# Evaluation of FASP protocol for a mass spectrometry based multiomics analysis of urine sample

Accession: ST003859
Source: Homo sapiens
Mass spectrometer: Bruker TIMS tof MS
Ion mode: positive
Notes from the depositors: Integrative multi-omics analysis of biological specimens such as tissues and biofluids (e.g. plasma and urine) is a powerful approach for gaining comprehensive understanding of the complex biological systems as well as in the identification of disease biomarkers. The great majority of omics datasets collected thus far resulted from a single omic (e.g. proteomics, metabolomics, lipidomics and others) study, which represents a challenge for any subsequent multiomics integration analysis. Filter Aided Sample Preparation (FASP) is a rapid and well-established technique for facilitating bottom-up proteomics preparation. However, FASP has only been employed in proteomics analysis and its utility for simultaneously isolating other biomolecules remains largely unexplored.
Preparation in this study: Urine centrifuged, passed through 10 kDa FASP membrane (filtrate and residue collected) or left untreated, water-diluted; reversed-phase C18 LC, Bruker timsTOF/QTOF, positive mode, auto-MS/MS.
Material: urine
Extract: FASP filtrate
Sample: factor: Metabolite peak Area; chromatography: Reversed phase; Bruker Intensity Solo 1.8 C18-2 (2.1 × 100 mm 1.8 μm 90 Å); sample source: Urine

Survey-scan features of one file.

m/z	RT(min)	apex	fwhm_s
331.111	11.22	1.9e3	8
443.219	11.27	2.0e3	4
414.294	11.31	4.5e3	10
432.305	11.32	4.6e3	9
513.259	11.32	2.7e3	5
285.254	11.33	2.7e3	3
299.196	11.33	2.7e3	5
319.222	11.35	7.3e3	6
517.234	11.35	2.1e3	5
324.116	11.36	1.8e3	4
470.281	11.44	8.7e3	10
255.207	11.47	2.1e3	3
320.225	11.49	2.0e3	5
517.234	11.49	2.0e3	5
302.265	11.63	3.2e3	8
397.216	11.65	2.5e3	4
304.296	11.65	9.5e3	5
432.253	11.65	1.8e3	6
489.239	11.71	2.8e3	5
412.315	11.76	2.8e3	5
207.029	11.76	2.1e3	9
203.176	11.77	4.8e3	5
223.060	11.79	3.1e3	10
269.186	11.80	2.0e3	14
273.218	11.82	2.9e3	5
489.239	11.82	2.1e3	5
374.358	11.82	2.0e3	6
255.207	11.82	1.9e3	12
297.163	12.00	3.2e3	11
61.039	12.04	2.1e3	30
427.130	12.21	1.9e3	10
387.174	12.27	8.8e3	10
795.323	12.28	2.3e3	9
105.068	12.28	2.1e3	10
161.094	12.38	3.6e3	10
172.167	12.42	1.7e3	11
317.168	12.46	3.1e3	10
299.157	12.46	2.3e3	5
277.176	12.47	4.4e3	10
297.163	12.54	2.8e3	10
563.332	12.54	2.5e3	10
519.307	12.55	5.1e3	9
441.315	12.55	2.8e3	172
475.281	12.56	6.7e3	10
387.230	12.56	5.0e3	10
514.351	12.56	2.8e3	10
251.124	12.58	5.3e3	10
470.326	12.58	2.8e3	10
171.136	12.58	1.8e3	8
431.255	12.59	6.8e3	10
291.116	12.59	4.4e3	10
217.102	12.59	2.0e3	14
210.117	12.59	1.8e3	4
426.300	12.59	1.7e3	10
332.326	12.61	3.1e3	6
284.327	12.63	1.7e3	5
245.075	12.66	2.6e3	11
270.312	12.67	1.8e3	8
277.173	12.78	1.9e3	12
350.982	12.83	1.8e3	9
348.985	12.83	2.0e3	10
187.109	12.84	3.2e3	10
311.180	12.94	3.4e3	4
227.101	12.95	7.2e3	11
435.193	12.95	2.9e3	5
375.209	13.09	3.4e3	11
296.121	13.12	3.1e3	14
435.193	13.12	2.5e3	4
274.140	13.12	2.1e3	16
397.289	13.15	2.4e3	89
376.077	13.17	5.1e3	20
415.205	13.18	2.1e3	11
454.164	13.19	2.2e3	4
398.059	13.22	2.6e3	18
437.187	13.27	8.4e3	10
453.161	13.28	5.6e3	11
194.115	13.41	2.9e3	11
239.158	13.42	2.7e3	11
368.111	13.44	1.8e3	11
221.148	13.49	2.5e3	10
502.286	13.55	5.4e3	11
269.075	13.59	3.3e3	10
485.340	13.79	2.5e3	140
605.542	14.36	1.8e3	72
376.077	14.40	4.5e3	22
296.121	14.40	2.2e3	12
398.059	14.44	2.9e3	16
200.198	14.45	5.4e3	11
355.099	14.47	2.7e3	17
480.302	14.54	2.3e3	17
496.333	14.61	2.4e3	6
299.157	14.73	2.5e3	11
445.050	14.77	2.3e3	23
405.058	14.78	2.2e3	17
289.150	14.80	4.3e3	12
467.032	14.80	3.9e3	28
204.135	15.10	4.0e3	12
413.131	15.15	3.6e3	35
235.166	15.18	2.4e3	11
61.039	15.22	2.3e3	6
221.114	15.30	6.3e3	10
315.131	15.31	4.4e3	10
331.219	15.32	3.4e3	356
399.340	15.45	2.0e3	64
161.094	15.51	1.9e3	8
277.176	15.52	3.0e3	11
361.229	15.53	2.6e3	11
281.168	15.60	4.3e3	11
816.689	15.62	1.8e3	47
385.828	15.71	2.4e3	68
411.087	15.72	2.8e3	9
787.657	15.77	8.9e3	224
320.251	15.77	2.1e3	11
398.836	15.79	3.2e3	134
335.121	15.83	2.0e3	10
226.948	15.84	1.8e3	3
385.327	15.91	4.4e3	153
302.140	15.95	3.8e3	13
811.656	15.96	5.6e3	159
801.672	15.99	2.6e3	99
264.265	16.00	7.8e3	2
57.069	16.00	5.6e3	2
45.033	16.00	3.9e3	4
424.391	16.00	3.3e3	2
71.084	16.00	2.5e3	2
38.963	16.00	2.4e3	2
149.021	16.00	2.1e3	5
43.053	16.00	1.9e3	5
262.250	16.00	1.9e3	4
398.334	16.02	6.0e3	202
788.660	16.02	4.7e3	197
785.641	16.20	4.0e3	157
812.660	16.27	3.2e3	146
815.683	16.34	4.0e3	185
757.610	16.35	2.2e3	61
343.281	16.41	8.2e3	149
507.322	16.41	2.7e3	18
357.296	16.41	2.7e3	100
759.626	16.53	2.8e3	147
786.643	16.53	1.9e3	94
732.599	16.54	4.9e3	146
799.657	16.64	2.5e3	145
761.577	16.66	8.4e3	169
785.576	16.70	7.9e3	192
705.570	16.71	4.8e3	176
788.599	16.72	4.8e3	167
467.031	16.77	3.1e3	44
425.209	16.80	4.7e3	9
811.591	16.93	4.3e3	132
309.199	16.97	2.5e3	10
359.120	16.99	4.2e3	10
561.389	17.01	1.7e3	11
762.581	17.02	2.7e3	118
742.563	17.06	2.2e3	157
517.363	17.08	2.4e3	15
485.105	17.13	4.6e3	11
846.624	17.13	1.8e3	18
494.559	17.14	3.2e3	8
473.338	17.15	5.9e3	10
729.580	17.15	2.6e3	87
429.312	17.18	7.9e3	13
812.601	17.21	3.5e3	120
756.542	17.21	2.5e3	106
746.559	17.27	2.0e3	115
297.236	17.28	6.0e3	11
769.582	17.31	2.3e3	40
226.948	17.32	2.8e3	65
850.579	17.32	1.8e3	74
791.563	17.35	2.0e3	51
850.542	17.36	1.8e3	71
663.456	17.36	1.7e3	19
793.535	17.39	2.6e3	51
876.557	17.39	2.5e3	61
768.578	17.40	3.5e3	137
766.558	17.40	2.5e3	53
483.026	17.42	1.7e3	61
834.585	17.43	3.4e3	92
619.430	17.45	3.6e3	17
833.638	17.45	2.6e3	72
768.541	17.46	1.7e3	81
780.540	17.48	8.9e3	76
832.570	17.48	5.8e3	74
575.405	17.49	5.6e3	19
809.639	17.49	3.4e3	128
794.592	17.49	2.1e3	69
744.578	17.49	1.7e3	120
805.543	17.50	6.1e3	64
727.553	17.50	2.8e3	106
570.449	17.50	2.4e3	17
576.408	17.51	2.6e3	14
810.587	17.52	9.7e3	130
836.657	17.52	3.6e3	53
790.559	17.53	3.0e3	76
753.577	17.54	4.4e3	109
807.623	17.54	1.9e3	76
835.654	17.55	6.1e3	123
638.599	17.55	2.4e3	12
835.590	17.55	1.9e3	83
772.574	17.56	3.4e3	98
531.379	17.57	7.9e3	18
526.424	17.57	4.0e3	15
767.561	17.57	2.5e3	55
789.605	17.57	1.8e3	139
523.593	17.58	2.5e3	17
415.036	17.59	7.8e3	9
794.554	17.59	4.0e3	64
767.057	17.61	2.1e3	32
522.590	17.62	5.7e3	17
532.382	17.62	3.2e3	18
810.642	17.62	2.0e3	135
807.559	17.63	8.3e3	83
444.331	17.63	4.2e3	24
754.580	17.64	2.6e3	50
482.398	17.65	2.6e3	20
659.278	17.69	2.5e3	7
356.280	17.73	3.4e3	19
833.574	17.73	3.2e3	61
400.306	17.74	4.4e3	21
773.577	17.74	1.7e3	48
311.251	17.78	4.6e3	21
828.540	17.78	2.4e3	41
378.328	17.83	3.3e3	6
256.260	17.93	3.7e3	10
469.307	17.94	1.7e3	6
245.096	18.05	2.2e3	64
425.281	18.07	2.1e3	8
481.307	18.07	2.0e3	8
282.275	18.15	6.7e3	10
666.630	18.15	4.6e3	20
576.098	18.15	2.7e3	8
304.257	18.16	1.9e3	10
562.122	18.17	2.0e3	8
563.436	18.20	6.8e3	39
575.097	18.20	5.5e3	8
371.096	18.20	4.6e3	7
577.095	18.20	3.1e3	7
633.446	18.21	2.8e3	12
688.561	18.23	2.7e3	37
589.420	18.27	5.0e3	19
584.465	18.27	1.9e3	17
447.265	18.29	2.4e3	48
687.556	18.30	5.4e3	49
399.205	18.31	4.4e3	8
550.621	18.31	4.0e3	27
564.439	18.31	2.9e3	42
719.529	18.31	2.7e3	58
391.219	18.31	2.0e3	58
295.222	18.31	1.8e3	36
501.369	18.33	9.7e3	19
545.395	18.33	5.9e3	19
496.414	18.33	2.4e3	20
480.357	18.37	2.2e3	46
743.548	18.37	1.9e3	47
540.439	18.38	2.7e3	20
546.398	18.38	2.1e3	17
551.624	18.39	1.8e3	25
590.424	18.39	1.8e3	17
325.267	18.42	2.8e3	15
250.174	18.42	1.9e3	45
274.270	18.52	4.6e3	184
487.458	18.53	2.7e3	58
244.260	18.53	2.1e3	20
369.346	18.54	5.0e3	40
424.391	18.54	4.3e3	42
367.331	18.55	2.7e3	24
46.064	18.57	4.4e3	21
370.350	18.57	1.9e3	25
398.321	18.57	1.8e3	20
708.619	18.59	2.8e3	27
726.628	18.61	1.8e3	29
406.247	18.66	5.7e3	7
546.394	18.76	3.3e3	8
539.290	18.76	2.3e3	7
422.297	18.77	1.9e3	11
415.182	18.79	9.6e3	7
172.113	18.79	5.2e3	7
393.201	18.79	3.9e3	7
455.121	18.80	4.1e3	7
338.337	18.82	9.4e3	12
60.044	18.82	3.2e3	12
384.341	18.82	2.4e3	11
371.096	19.02	2.3e3	4
649.115	19.03	5.7e3	7
656.216	19.03	4.4e3	8
628.186	19.03	2.9e3	8
609.444	19.17	2.5e3	23
468.413	19.38	2.7e3	35
719.544	19.39	1.9e3	19
449.354	19.45	6.3e3	18
413.131	19.58	3.0e3	61
930.213	19.75	1.8e3	25
284.291	19.78	1.8e3	14
483.026	19.85	4.0e3	29
447.338	19.91	2.8e3	47
855.194	19.96	3.9e3	21
429.234	19.97	3.4e3	8
391.278	19.97	2.4e3	8
723.131	20.05	4.8e3	8
702.203	20.05	1.9e3	11
453.327	20.10	2.8e3	23
719.530	20.12	2.1e3	36
721.564	20.17	9.0e3	130
289.122	20.18	3.1e3	44
301.071	20.19	3.1e3	60
261.127	20.20	7.3e3	112
230.245	20.21	2.6e3	67
304.295	20.24	2.9e3	27
719.530	20.25	2.2e3	7
217.101	20.28	3.8e3	65
245.096	20.28	3.0e3	50
403.240	20.29	5.7e3	85
305.153	20.29	4.3e3	68
341.261	20.29	2.1e3	60
389.261	20.29	1.9e3	35
708.501	20.31	1.8e3	24
686.429	20.34	4.6e3	25
349.178	20.36	1.7e3	60
685.426	20.37	9.5e3	24
719.542	20.40	2.5e3	11
727.552	20.40	2.2e3	68
757.584	20.41	2.0e3	47
466.385	20.43	4.8e3	111
517.364	20.43	1.8e3	34
463.296	20.48	7.1e3	122
331.220	20.49	4.1e3	69
717.530	20.52	3.5e3	64
717.568	20.52	2.0e3	52
733.564	20.55	6.4e3	65
447.265	20.61	3.8e3	72
491.291	20.61	2.1e3	53
720.532	20.64	1.7e3	40
420.274	20.71	4.4e3	105
718.533	20.71	1.9e3	62
734.567	20.77	3.4e3	67
442.295	20.77	2.2e3	27
441.291	20.81	5.9e3	28
321.310	20.83	2.0e3	6
507.322	20.91	3.3e3	89
688.559	20.94	3.6e3	72
265.958	20.96	3.5e3	36
404.243	20.97	1.8e3	45
563.436	21.01	2.5e3	14
783.175	21.02	4.6e3	8
719.530	21.03	3.1e3	46
333.147	21.03	2.0e3	16
270.974	21.04	2.1e3	13
717.516	21.06	2.1e3	3
781.176	21.07	8.8e3	9
797.150	21.07	1.9e3	10
808.571	21.10	9.2e3	3
780.540	21.10	5.9e3	3
220.931	21.10	4.4e3	2
793.533	21.10	4.2e3	2
804.540	21.10	4.0e3	3
835.654	21.10	4.0e3	3
304.890	21.10	3.9e3	2
38.963	21.10	3.8e3	2
832.569	21.10	3.6e3	3
415.146	21.10	3.0e3	3
809.638	21.10	2.8e3	2
272.941	21.10	2.5e3	2
876.556	21.10	2.4e3	2
833.640	21.10	2.0e3	2
236.903	21.10	1.8e3	2
751.562	21.10	1.7e3	3
782.557	21.11	9.0e3	4
806.555	21.11	6.0e3	3
753.577	21.11	3.3e3	2
413.130	21.11	2.1e3	2
84.958	21.11	2.0e3	2
834.584	21.11	1.8e3	3
786.589	21.12	8.8e3	5
760.574	21.12	7.6e3	4
813.672	21.12	6.1e3	5
784.571	21.12	5.8e3	4
758.558	21.12	5.1e3	5
478.322	21.12	4.8e3	3
810.587	21.12	4.0e3	4
380.245	21.12	3.0e3	2
506.353	21.12	2.8e3	2
811.657	21.12	2.4e3	5
412.771	21.12	2.1e3	3
57.934	21.12	1.8e3	7
772.573	21.12	1.8e3	4
731.596	21.13	5.2e3	4
371.259	21.13	3.9e3	4
729.580	21.13	2.3e3	5
379.245	21.13	2.3e3	3
343.281	21.14	3.9e3	5
787.657	21.14	2.9e3	5
184.071	21.14	2.2e3	5
61.039	21.26	3.7e3	11
72.936	21.29	3.1e3	49
217.101	21.36	1.9e3	29
55.934	21.37	4.2e3	14
485.340	21.38	2.6e3	60
210.965	21.38	1.8e3	15
282.275	21.43	2.0e3	19
261.127	21.45	2.1e3	31
397.289	21.54	2.6e3	76
238.010	21.65	2.1e3	38
239.146	21.67	2.7e3	26
205.996	21.68	1.9e3	20
158.971	21.69	2.6e3	36
218.020	21.73	3.2e3	19
202.997	21.81	1.9e3	26
174.031	21.82	1.9e3	31
220.036	21.83	3.0e3	47
177.990	21.89	1.8e3	27
